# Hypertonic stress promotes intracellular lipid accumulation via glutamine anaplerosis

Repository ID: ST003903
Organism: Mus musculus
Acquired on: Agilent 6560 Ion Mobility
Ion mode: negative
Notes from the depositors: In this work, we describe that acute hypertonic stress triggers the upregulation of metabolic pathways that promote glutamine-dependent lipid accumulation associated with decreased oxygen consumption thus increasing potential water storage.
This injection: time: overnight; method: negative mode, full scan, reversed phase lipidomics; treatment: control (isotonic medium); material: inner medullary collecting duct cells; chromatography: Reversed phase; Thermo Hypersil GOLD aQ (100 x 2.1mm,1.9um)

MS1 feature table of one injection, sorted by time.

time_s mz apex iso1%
432 363.0086 9.5e3 -
432 219.0043 8.4e3 -
433 593.0302 8.5e3 -
435 638.5763 8.8e3 -
438 637.0323 9.2e3 -
438 394.3325 8.0e3 -
439 231.0038 9.3e3 -
439 411.3474 8.8e3 -
439 357.1900 8.7e3 -
439 647.0387 8.5e3 -
439 245.1024 8.3e3 -
439 551.4669 8.0e3 -
440 293.2485 9.6e3 -
440 299.0044 8.2e3 -
441 403.0124 9.3e3 -
441 347.0057 7.9e3 -
441 505.2638 7.7e3 -
442 399.0139 1.1e4 -
442 596.3928 8.2e3 -
443 395.0115 1.0e4 -
443 287.0038 9.0e3 -
443 661.0340 8.6e3 -
443 413.0163 8.3e3 -
444 567.0249 8.9e3 -
445 427.0159 9.8e3 -
445 284.9996 9.2e3 -
445 337.0104 8.5e3 -
446 146.9658 1.6e4 -
446 691.6057 1.2e4 -
446 359.0064 8.7e3 -
447 283.2625 1.4e4 -
447 287.0001 1.2e4 -
447 515.0211 1.1e4 -
447 299.0048 8.8e3 -
448 173.0452 1.5e4 -
448 621.0326 1.0e4 -
448 241.0044 9.1e3 -
448 459.0174 8.9e3 -
448 667.0354 7.9e3 -
449 639.0340 9.6e3 -
